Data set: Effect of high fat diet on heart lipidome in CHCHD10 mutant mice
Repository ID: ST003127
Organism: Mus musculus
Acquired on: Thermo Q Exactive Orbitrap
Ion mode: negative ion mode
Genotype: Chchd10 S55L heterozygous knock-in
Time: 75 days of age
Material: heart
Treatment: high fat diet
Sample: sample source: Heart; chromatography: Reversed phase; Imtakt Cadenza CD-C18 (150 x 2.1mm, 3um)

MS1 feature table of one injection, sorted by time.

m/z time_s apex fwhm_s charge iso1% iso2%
973.689 1181 1.7e5 10 - - -
1037.588 1181 1.5e5 10 - - -
584.527 1182 5.2e5 9 1 33 -
1509.173 1182 2.7e5 7 1 107 -
884.575 1182 1.9e5 16 - - -
1572.934 1182 1.3e5 11 - - -
200.910 1182 6.1e4 8 - - -
1531.147 1183 4.7e5 15 - - -
946.584 1183 1.3e5 5 - - -
1355.841 1184 5.5e5 9 1 83 33
793.599 1184 4.1e5 9 - - -
968.582 1184 2.1e5 15 - - -
601.516 1184 6.1e4 9 - - -
820.619 1185 5.1e5 16 1 54 -
1553.201 1185 4.1e5 9 1 85 72
1482.904 1185 3.3e5 9 1 79 36
1573.941 1185 1.6e5 7 - - -
1562.257 1185 1.4e5 5 1 101 -
892.606 1185 1.1e5 11 - - -
774.594 1186 2.4e5 9 - - -
1558.167 1186 2.0e5 22 - - -
918.577 1186 1.2e5 8 - - -
923.646 1188 2.9e5 14 1 61 -
203.316 1188 6.1e4 5 - - -
1211.750 1189 5.9e5 22 1 75 35
1590.148 1189 3.3e5 7 1 77 -
769.621 1189 2.4e5 9 1 57 -
1547.122 1189 1.7e5 7 1 70 67
1568.188 1189 1.5e5 7 - - -
730.557 1189 1.2e5 8 - - -
848.596 1190 5.3e5 14 - - -
1522.122 1190 4.4e5 9 1 85 40
866.591 1190 3.7e5 13 - - -
798.604 1190 3.6e5 12 1 75 33
1542.173 1190 3.4e5 8 1 43 -
1579.216 1190 2.7e5 7 - - -
1485.176 1190 2.1e5 8 1 98 40
1511.191 1190 1.8e5 9 1 101 -
857.566 1190 1.8e5 13 - - -
1537.204 1190 1.5e5 10 - - -
872.654 1190 1.3e5 14 - - -
878.533 1190 1.2e5 8 - - -
1574.145 1190 1.2e5 10 - - -
924.527 1190 1.2e5 7 - - -
913.630 1190 1.2e5 7 - - -
930.546 1190 1.2e5 8 - - -
1480.110 1190 1.1e5 7 - - -
843.631 1190 1.0e5 8 - - -
1572.133 1190 1.0e5 20 - - -
214.658 1190 9.7e4 10 - - -
822.621 1190 9.2e4 9 - - -
856.505 1190 9.0e4 10 - - -
1454.095 1191 2.1e5 7 - - -
819.616 1191 1.7e5 13 - - -
1456.103 1191 8.3e4 7 - - -
746.514 1191 8.1e4 18 - - -
613.516 1192 2.8e5 10 1 44 -
847.571 1192 1.7e5 12 - - -
1263.072 1192 1.4e5 6 1 106 -
1544.100 1192 1.1e5 6 - - -
650.950 1192 1.1e5 102 - - -
1497.107 1192 8.6e4 8 - - -
1562.121 1192 8.1e4 6 - - -
865.571 1192 7.5e4 6 - - -
1479.097 1192 7.0e4 6 - - -
1527.185 1192 6.8e4 8 - - -
1470.088 1192 4.3e4 7 - - -
897.633 1193 5.3e5 13 1 46 13
928.616 1193 1.9e5 13 1 38 -
867.597 1193 1.6e5 10 - - -
879.548 1193 1.5e5 12 - - -
842.629 1193 1.4e5 10 - - -
1513.200 1193 8.8e4 5 - - -
1332.102 1193 8.7e4 5 - - -
988.581 1193 8.6e4 12 - - -
681.523 1193 8.2e4 8 - - -
1471.091 1193 7.0e4 6 - - -
852.528 1193 6.5e4 6 1 87 -
811.529 1194 2.7e5 13 - - -
535.520 1194 1.4e5 8 1 41 -
943.597 1194 1.1e5 12 1 51 -
869.611 1194 8.9e4 8 - - -
914.626 1194 7.8e4 8 - - -
722.606 1194 6.4e4 8 - - -
861.714 1194 6.2e4 12 - - -
847.696 1194 5.3e4 9 - - -
841.573 1194 5.1e4 6 - - -
628.553 1196 3.0e5 10 1 52 -
866.628 1196 2.5e5 9 1 62 -
695.504 1196 2.2e5 10 1 55 -
898.581 1196 1.7e5 30 1 39 -
877.621 1196 1.5e5 12 1 58 -
994.598 1196 1.4e5 9 1 87 -
896.639 1196 1.3e5 10 - - -
805.581 1196 1.2e5 21 - - -
873.656 1196 7.7e4 9 - - -
879.595 1196 7.5e4 6 - - -
587.501 1196 6.9e4 5 - - -
862.521 1196 6.6e4 6 - - -
761.569 1196 6.4e4 6 - - -
625.553 1196 6.4e4 9 - - -
890.629 1196 5.8e4 8 - - -
740.525 1196 5.0e4 8 - - -
645.542 1197 2.1e5 10 1 36 -
722.550 1197 1.5e5 9 1 54 -
1331.820 1197 1.3e5 8 - - -
969.587 1197 8.9e4 8 1 44 -
618.524 1197 7.4e4 7 - - -
890.565 1197 7.1e4 10 - - -
851.516 1197 5.7e4 8 - - -
810.529 1198 3.5e5 31 - - -
860.544 1198 1.9e5 44 - - -
1505.113 1198 8.9e4 7 - - -
965.619 1198 5.0e4 5 - - -
775.600 1198 4.8e4 13 - - -
747.516 1198 4.4e4 9 - - -
848.700 1198 4.4e4 7 - - -
825.607 1199 2.8e5 9 - - -
826.608 1199 2.4e5 9 1 32 -
827.517 1199 7.1e4 8 - - -
1573.139 1199 5.4e4 13 - - -
625.516 1199 4.8e4 21 - - -
861.540 1200 4.4e5 9 - - -
806.568 1200 3.6e5 6 1 46 -
1565.171 1200 2.7e5 8 - - -
1590.182 1200 1.1e5 6 1 120 -
1332.821 1200 9.9e4 8 - - -
1528.112 1200 8.9e4 8 1 74 -
929.526 1200 6.8e4 6 - - -
870.563 1200 6.0e4 7 - - -
1570.115 1200 5.2e4 12 1 102 -
797.550 1200 5.2e4 7 - - -
924.597 1200 4.6e4 10 - - -
912.536 1201 1.9e5 9 1 62 -
639.532 1201 1.7e5 9 1 56 -
715.577 1201 1.3e5 9 - - -
840.558 1201 1.2e5 7 - - -
906.516 1201 1.0e5 7 - - -
963.493 1201 7.4e4 10 - - -
1576.105 1201 6.6e4 6 1 83 -
1536.192 1201 5.7e4 7 - - -
1554.127 1203 2.5e5 7 1 90 -
622.543 1203 2.1e5 9 1 45 -
786.527 1203 2.0e5 8 1 47 -
1520.104 1203 1.4e5 15 1 76 -
766.571 1203 1.2e5 19 1 48 -
1199.792 1203 1.0e5 6 1 80 -
918.660 1203 1.0e5 7 - - -
473.283 1203 9.6e4 61 - - -
777.638 1203 9.4e4 6 - - -
878.590 1203 9.3e4 29 - - -
1216.782 1203 8.6e4 7 1 90 -
885.549 1203 8.5e4 30 - - -
601.515 1203 7.4e4 5 - - -
686.575 1203 6.8e4 10 - - -
1552.110 1203 5.3e4 6 - - -
1562.208 1203 5.3e4 6 - - -
963.644 1203 5.0e4 7 - - -
362.875 1203 5.0e4 15 - - -
759.576 1203 4.6e4 6 - - -
1544.104 1204 2.1e5 9 1 97 70
584.526 1204 1.4e5 8 1 47 -
1488.099 1204 1.3e5 10 1 94 -
709.562 1204 1.0e5 16 1 56 -
767.605 1204 9.1e4 12 - - -
819.645 1204 8.1e4 8 - - -
1248.310 1204 7.5e4 5 1 78 -
889.481 1204 6.2e4 12 - - -
824.619 1204 5.8e4 10 - - -
281.248 1204 5.3e4 6 - - -
1532.162 1205 5.3e5 10 1 89 56
828.518 1205 3.1e5 12 - - -
802.514 1205 2.8e5 13 1 40 29
782.570 1205 1.6e5 12 1 61 -
1464.101 1205 1.6e5 6 1 55 -
1538.115 1205 1.5e5 14 - - -
1474.119 1205 1.4e5 7 1 61 -
735.581 1205 1.2e5 16 1 58 -
932.493 1205 1.1e5 9 - - -
890.486 1205 8.4e4 13 - - -
1529.201 1205 8.4e4 7 - - -
1536.094 1205 5.9e4 9 1 40 -
663.629 1205 4.9e4 10 - - -
880.530 1206 5.2e5 12 1 52 12
874.511 1206 2.6e5 10 1 51 25
1540.128 1206 2.5e5 7 1 75 38
1498.119 1206 2.2e5 10 1 63 36
1165.989 1206 2.1e5 494 - - -
788.547 1206 1.9e5 35 - - -
931.639 1206 1.9e5 12 1 79 28
1496.107 1206 1.5e5 12 1 96 -
1559.183 1206 1.4e5 14 1 55 -
1178.780 1206 9.8e4 13 1 74 -
892.484 1206 8.7e4 10 - - -
896.506 1206 8.3e4 14 - - -
1503.185 1206 8.1e4 7 1 82 -
1472.105 1206 7.0e4 9 1 81 -
824.612 1206 6.4e4 6 - - -
936.583 1206 6.0e4 12 - - -
1580.081 1206 5.7e4 7 1 114 -
1512.099 1207 5.5e5 8 1 91 62
908.639 1207 1.8e5 12 1 66 -
897.516 1207 1.3e5 13 1 46 -
745.095 1207 1.1e5 13 1 46 -
744.033 1207 8.2e4 12 - - -
844.482 1207 7.2e4 8 - - -
894.485 1207 5.5e4 8 - - -
857.563 1207 5.0e4 13 - - -
842.533 1208 2.2e5 19 1 55 -
931.491 1208 1.9e5 10 - - -
820.548 1208 1.7e5 14 1 44 -
892.641 1208 1.4e5 12 1 55 -
790.574 1208 1.2e5 14 - - -
942.503 1208 8.1e4 10 1 50 -
1575.242 1208 7.6e4 5 1 98 -
1575.086 1208 6.2e4 10 - - -
1163.743 1208 5.6e4 9 - - -
868.645 1210 3.8e5 10 - - -
943.672 1210 1.5e5 9 1 45 -
688.529 1210 5.8e4 12 - - -
845.509 1210 4.3e4 9 - - -
714.546 1211 3.4e5 10 1 53 -
1539.117 1211 1.2e5 14 - - -
1543.220 1211 9.2e4 14 - - -
1516.130 1212 2.2e5 8 1 83 -
1161.736 1212 1.4e5 19 - - -
760.567 1212 9.6e4 7 - - -
948.518 1212 9.0e4 13 1 69 -
689.570 1212 6.4e4 7 - - -
890.641 1212 6.0e4 9 1 63 -
892.680 1212 5.7e4 7 - - -
726.581 1212 5.6e4 5 - - -
822.633 1212 5.5e4 7 - - -
1505.198 1212 5.4e4 8 - - -
870.499 1212 5.2e4 14 - - -
823.637 1212 4.8e4 7 - - -
1369.858 1213 2.0e5 9 1 89 36
1152.764 1213 1.9e5 11 1 73 -
952.628 1213 7.7e4 11 - - -
1401.882 1213 7.3e4 8 1 92 -
1500.190 1213 7.0e4 5 1 89 -
837.599 1213 5.3e4 7 1 69 -
834.572 1213 4.7e4 6 - - -
1586.952 1214 4.6e5 10 1 93 44
855.548 1214 1.8e5 12 1 51 -
863.613 1214 1.6e5 11 1 55 -
698.550 1214 1.4e5 8 1 39 -
874.673 1214 6.8e4 8 - - -
821.617 1214 6.8e4 9 - - -
836.592 1214 5.5e4 6 - - -
866.662 1214 4.4e4 9 - - -
857.676 1215 5.6e5 11 1 49 14
910.656 1215 4.0e5 11 - - -
914.611 1215 2.0e5 11 1 54 17
754.620 1215 6.2e4 8 - - -
816.614 1217 3.7e5 12 - - -
868.608 1217 2.1e5 9 1 56 -
902.621 1217 1.6e5 6 - - -
866.629 1217 1.3e5 11 1 42 -
906.548 1217 1.2e5 12 1 70 -
1162.740 1217 8.7e4 15 - - -
340.203 1217 8.4e4 50 - - -
1544.222 1217 8.2e4 14 1 64 -
854.532 1217 7.4e4 11 - - -
917.659 1217 6.4e4 8 1 86 -
925.665 1217 5.7e4 6 - - -
1021.610 1217 5.3e4 7 - - -
852.657 1218 2.9e5 11 1 54 16
1209.733 1218 2.7e5 13 1 71 -
953.620 1218 1.7e5 8 1 54 -
869.680 1218 1.3e5 11 1 63 -
632.886 1218 9.4e4 28 - - -
736.565 1218 9.4e4 6 - - -
842.630 1218 8.9e4 16 - - -
1277.721 1218 4.9e4 9 - - -
807.617 1219 2.4e5 6 1 34 31
835.638 1219 2.3e5 6 1 34 -
755.579 1219 2.2e5 11 1 20 -
757.618 1219 2.1e5 11 1 45 -
896.579 1219 1.3e5 11 1 46 -
635.882 1219 1.1e5 13 - - -
265.148 1219 9.6e4 36 - - -
636.879 1219 7.5e4 14 - - -
970.606 1219 6.3e4 9 - - -
601.895 1219 5.9e4 12 - - -
570.903 1219 5.9e4 7 - - -
603.893 1219 5.9e4 8 - - -
604.889 1219 4.8e4 14 - - -
808.587 1220 2.4e5 9 1 50 -
700.565 1220 7.1e4 15 1 43 -
1548.134 1220 6.3e4 9 - - -
839.639 1220 5.5e4 13 - - -
1572.132 1220 4.6e4 14 1 93 -
767.578 1220 4.6e4 11 - - -
1550.148 1221 9.6e4 7 1 57 -
1575.230 1221 6.4e4 7 - - -
894.662 1222 2.2e5 13 1 47 -
872.641 1222 2.2e5 14 1 57 -
826.642 1222 2.0e5 15 1 61 17
1577.237 1222 1.6e5 8 1 89 -
783.636 1222 1.1e5 11 - - -
1551.224 1222 8.5e4 11 1 145 74
965.511 1222 8.4e4 13 1 91 -
1574.148 1222 8.0e4 11 1 75 -
1590.184 1222 6.8e4 7 1 68 90
990.511 1222 5.4e4 12 - - -
1479.953 1222 5.3e4 22 1 84 -
779.142 1222 5.0e4 6 - - -
732.554 1222 4.8e4 8 - - -
878.511 1222 4.4e4 19 - - -
1582.156 1224 3.9e5 7 1 86 42
841.572 1224 3.7e5 12 - - -
740.561 1224 2.1e5 14 1 63 -
1566.182 1224 1.4e5 12 1 100 60
1580.137 1224 1.2e5 9 1 101 -
965.659 1224 7.7e4 7 1 54 -
1277.848 1224 7.5e4 11 1 80 -
1524.135 1224 7.0e4 12 - - -
861.603 1224 5.2e4 9 - - -
1239.781 1224 5.1e4 18 - - -
1547.123 1224 4.9e4 8 - - -
1558.157 1225 3.4e5 8 1 106 55
761.594 1225 2.1e5 19 - - -
862.538 1225 2.0e5 9 - - -
908.532 1225 1.5e5 11 1 52 -
876.549 1225 9.2e4 12 1 45 -
1526.193 1225 5.2e4 6 1 83 -
911.651 1226 5.1e5 22 1 52 19
914.551 1226 4.4e5 13 1 53 -
887.554 1226 3.2e5 13 1 45 -
837.540 1226 1.6e5 15 - - -
1235.746 1226 1.1e5 21 1 61 -
976.520 1226 6.5e4 11 - - -
810.603 1226 6.3e4 12 - - -
924.506 1226 5.9e4 7 1 27 94
1006.539 1226 5.6e4 11 - - -
900.552 1226 5.4e4 13 - - -
868.645 1227 4.5e5 9 1 53 -
819.631 1227 2.1e5 8 1 34 -
938.551 1227 1.9e5 14 1 55 -
931.542 1227 1.3e5 11 1 82 -
982.540 1227 1.1e5 13 1 57 -
979.636 1227 1.0e5 18 1 52 -
860.596 1227 9.6e4 13 - - -
904.523 1227 7.5e4 12 - - -
930.526 1227 6.3e4 14 - - -
892.561 1227 5.8e4 9 - - -
1240.784 1227 5.2e4 8 - - -
747.518 1227 4.8e4 20 - - -
787.610 1228 1.7e5 12 1 54 -
1344.118 1228 1.7e5 7 1 97 48
928.639 1228 1.0e5 13 - - -
1368.117 1228 8.0e4 5 1 69 59
654.571 1228 7.6e4 6 - - -
890.728 1228 7.3e4 9 1 73 -
784.639 1228 7.2e4 14 - - -
955.540 1228 6.6e4 13 1 45 -
934.656 1228 6.3e4 9 - - -
999.528 1228 4.4e4 12 1 92 -
564.535 1229 4.7e5 9 1 43 9
724.520 1229 2.5e5 9 1 48 -
774.581 1229 6.7e4 12 - - -
600.897 1229 6.0e4 15 - - -
667.516 1229 5.7e4 14 1 53 -
725.379 1229 5.2e4 7 - - -
877.717 1229 5.0e4 6 - - -
727.375 1229 4.9e4 7 - - -
709.459 1231 1.3e5 8 1 54 -
751.621 1231 1.1e5 9 1 56 -
689.402 1231 1.1e5 8 1 52 69
235.926 1231 7.6e4 131 - - -
699.431 1231 7.3e4 7 1 43 -
858.719 1231 5.6e4 7 - - -
746.514 1231 5.0e4 25 - - -
936.632 1231 4.4e4 6 - - -
820.587 1232 5.5e5 9 1 52 -
870.653 1232 1.1e5 18 1 55 -
904.744 1232 5.7e4 9 - - -
851.518 1232 4.5e4 11 - - -
1016.727 1233 2.8e5 9 1 61 26
595.543 1233 1.3e5 11 - - -
693.531 1233 9.6e4 13 1 46 -
862.554 1233 8.9e4 9 - - -
881.534 1233 4.3e4 12 - - -
762.601 1234 1.5e5 26 1 36 15
984.555 1234 8.6e4 8 1 67 -
790.576 1234 7.6e4 7 1 61 -
780.354 1234 6.0e4 7 - - -
778.358 1234 5.9e4 7 - - -
393.172 1234 4.6e4 11 - - -
594.548 1234 4.4e4 11 - - -
865.571 1235 3.8e5 9 1 47 23
916.567 1235 2.2e5 9 1 54 -
679.564 1235 2.1e5 12 1 46 -
889.571 1235 1.7e5 7 1 46 22
843.591 1235 1.5e5 8 - - -
933.557 1235 8.3e4 6 1 58 -
712.566 1235 7.9e4 9 - - -
940.567 1235 7.3e4 12 - - -
732.555 1235 6.4e4 6 - - -
